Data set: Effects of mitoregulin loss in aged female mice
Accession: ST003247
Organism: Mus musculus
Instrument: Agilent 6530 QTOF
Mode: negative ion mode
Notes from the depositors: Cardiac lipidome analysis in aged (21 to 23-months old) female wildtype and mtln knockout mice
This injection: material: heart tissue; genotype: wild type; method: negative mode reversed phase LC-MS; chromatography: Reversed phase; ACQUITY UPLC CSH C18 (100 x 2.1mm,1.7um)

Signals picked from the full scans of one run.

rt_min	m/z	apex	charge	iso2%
8.42	1233.7	5.3e2	1	-
8.42	866.6	4.1e2	-	-
8.44	860.5	5.0e2	1	-
8.49	730.5	3.1e2	-	-
8.54	1509.2	4.5e2	1	-
8.54	1535.2	3.6e2	1	-
8.55	1562.2	3.3e2	1	-
8.57	1565.2	4.1e2	-	-
8.58	874.6	5.1e2	1	-
8.58	820.6	2.8e2	-	-
8.58	749.5	2.7e2	-	-
8.62	1591.2	2.7e2	-	-
8.62	786.5	2.4e2	-	-
8.69	1618.2	2.5e2	-	-
8.76	908.6	4.0e2	-	-
8.81	861.6	2.4e2	-	-
8.82	377.3	2.9e2	-	-
8.83	720.5	3.7e2	-	-
8.85	884.6	3.8e2	-	-
8.90	753.6	3.9e2	-	-
8.92	812.6	3.6e2	-	-
8.94	704.5	5.2e2	-	-
8.96	629.5	3.8e2	-	-
8.96	444.2	3.2e2	-	-
8.98	662.6	3.9e2	-	-
8.99	857.7	5.0e2	-	-
9.00	885.6	5.2e2	-	-
9.00	849.7	5.1e2	-	-
9.02	825.6	4.7e2	-	-
9.02	639.6	3.3e2	-	-
9.08	765.3	3.0e2	-	-
9.12	703.5	5.1e2	-	-
9.13	793.6	3.8e2	-	-
9.13	1367.1	3.0e2	-	-
9.21	183.0	3.4e2	-	-
9.27	316.7	2.9e2	-	-
9.31	1187.7	3.3e2	-	-
9.33	846.7	4.1e2	1	-
9.34	814.6	3.3e2	-	-
9.38	786.5	2.8e2	-	-
9.40	1644.3	5.0e2	1	-
9.43	1618.3	5.3e2	1	-
9.43	863.7	3.8e2	-	-
9.43	913.6	3.2e2	-	-
9.44	529.5	3.2e2	-	-
9.44	821.6	3.2e2	-	-
9.50	883.7	3.0e2	-	-
9.58	705.5	5.1e2	-	-
9.59	692.5	4.6e2	-	-
9.60	623.6	4.3e2	-	-
9.62	689.5	4.9e2	-	-
9.66	316.7	2.9e2	-	-
9.66	835.6	2.7e2	-	-
9.67	801.6	2.9e2	-	-
9.69	719.7	4.3e2	-	-
9.70	183.0	2.6e2	-	-
9.72	886.6	3.2e2	-	-
9.73	670.6	3.0e2	-	-
9.76	752.5	4.1e2	-	-
9.76	818.6	3.4e2	-	-
9.80	758.6	4.3e2	-	-
9.80	872.7	4.2e2	-	-
9.80	779.6	2.7e2	-	-
9.83	835.6	2.8e2	-	-
9.84	877.7	4.1e2	-	-
9.84	733.6	3.3e2	-	-
9.85	749.5	3.0e2	-	-
9.86	907.7	3.0e2	-	-
9.89	803.6	3.2e2	-	-
9.92	811.6	3.0e2	-	-
9.97	807.6	3.5e2	-	-
10.04	881.6	3.1e2	-	-
10.05	803.6	3.2e2	-	-
10.11	730.6	5.1e2	-	-
10.15	491.4	4.8e2	-	-
10.16	644.6	4.6e2	-	-
10.16	924.6	4.3e2	-	-
10.20	756.6	3.9e2	1	-
10.22	806.6	4.2e2	-	-
10.24	527.4	3.3e2	-	-
10.29	758.6	3.6e2	-	-
10.37	782.6	5.1e2	-	-
10.38	888.7	5.1e2	-	-
10.38	810.5	4.6e2	-	-
10.38	833.6	4.0e2	-	-
10.38	692.5	4.0e2	-	-
10.40	527.4	4.5e2	-	-
10.40	932.5	3.8e2	-	-
10.42	325.2	3.9e2	-	-
10.42	181.1	3.5e2	-	-
10.42	858.5	3.4e2	-	-
10.43	311.2	4.2e2	-	-
10.44	100.9	3.2e2	-	-
10.44	586.3	2.9e2	-	-
10.44	654.6	2.8e2	-	-
10.44	147.0	2.4e2	-	-
10.46	405.3	4.2e2	-	-
10.48	771.6	4.4e2	-	-
10.49	715.6	3.1e2	-	-
10.49	688.6	2.8e2	-	-
10.52	745.6	2.8e2	-	-
10.53	765.5	3.3e2	-	-
10.53	722.5	2.9e2	-	-
10.59	650.6	3.9e2	-	-
10.66	443.2	4.3e2	-	-
10.66	1057.7	2.6e2	-	-
10.76	720.5	2.9e2	-	-
10.78	773.5	2.7e2	-	-
10.81	695.6	4.0e2	-	-
10.84	767.5	2.5e2	-	-
10.88	815.5	3.2e2	-	-
10.91	707.6	3.6e2	-	-
10.91	183.0	2.9e2	-	-
11.00	316.7	3.8e2	-	-
11.00	749.6	3.7e2	-	-
11.01	751.5	2.9e2	-	-
11.05	890.7	3.3e2	-	-
11.05	692.6	2.6e2	-	-
11.07	887.7	5.0e2	-	-
11.07	834.6	3.4e2	-	-
11.07	853.6	2.9e2	-	-
11.08	379.3	3.9e2	-	-
11.08	767.5	2.9e2	-	-
11.08	805.6	2.8e2	-	-
11.08	831.6	2.3e2	-	-
11.11	211.9	4.8e2	-	-
11.15	586.3	3.4e2	-	-
11.19	763.6	5.0e2	-	-
11.20	749.5	2.7e2	-	-
11.25	682.6	3.3e2	-	-
11.27	803.6	4.6e2	-	-
11.29	652.6	4.7e2	-	-
11.32	1592.0	4.5e2	1	-
11.42	805.6	2.2e2	-	-
11.43	792.6	3.5e2	-	-
11.50	691.5	3.2e2	-	-
11.72	211.9	5.1e2	-	-
11.78	779.6	4.4e2	-	-
11.81	827.6	3.0e2	-	-
11.83	1521.0	4.8e2	-	-
11.83	887.5	3.0e2	-	-
11.84	775.5	2.7e2	-	-
11.92	918.8	3.1e2	-	-
12.01	748.7	3.2e2	-	-
12.02	680.6	3.9e2	-	-
12.03	443.2	5.0e2	-	-
12.04	887.5	2.6e2	-	-
12.05	586.3	4.4e2	-	-
12.05	760.5	3.9e2	-	-
12.07	761.0	3.5e2	-	-
12.07	1395.9	3.4e2	1	-
12.08	802.6	2.8e2	-	-
12.09	776.5	3.1e2	-	-
12.16	710.5	2.6e2	-	-
12.27	834.6	2.6e2	-	-
12.36	1520.0	4.6e2	1	-
12.39	1502.0	3.1e2	-	-
12.39	750.0	2.8e2	-	-
12.42	762.0	3.8e2	-	-
12.43	761.5	4.1e2	-	-
12.43	887.5	3.2e2	-	-
12.45	792.5	4.5e2	-	-
12.52	802.6	3.5e2	-	-
12.53	775.5	2.4e2	-	-
12.54	855.6	3.8e2	-	-
12.61	1456.0	3.0e2	-	-
12.69	1198.9	3.3e2	-	-
12.71	1498.0	4.0e2	1	-
12.72	738.0	5.0e2	-	-
12.73	737.5	4.4e2	-	-
12.79	802.6	2.6e2	-	-
12.80	1502.0	4.2e2	1	-
13.06	311.2	2.2e2	-	-
13.07	1165.4	4.0e2	-	-
13.07	231.9	3.5e2	-	-
13.09	1165.9	3.8e2	-	-
13.09	1500.0	3.6e2	-	-
13.09	739.0	3.5e2	-	-
13.10	738.5	4.0e2	-	-
13.10	162.8	3.2e2	-	-
13.11	766.5	3.8e2	-	-
13.11	772.5	2.8e2	-	-
13.19	181.1	3.2e2	-	-
13.20	130.0	3.5e2	-	-
13.22	1226.9	2.9e2	-	-
13.30	194.9	2.8e2	-	-
13.41	1454.0	3.7e2	1	-
13.44	194.9	3.3e2	-	-
13.54	378.3	3.5e2	-	-
13.55	103.0	3.0e2	-	-
13.56	179.1	5.2e2	-	-
13.56	249.0	4.7e2	-	-
13.56	119.0	2.5e2	-	-
13.57	585.3	3.3e2	-	-
13.59	175.0	3.2e2	-	-
13.62	491.4	3.2e2	-	-
13.68	930.9	3.1e2	-	-
13.81	747.5	2.7e2	-	-
13.83	194.9	4.0e2	-	-
13.84	491.4	3.1e2	-	-
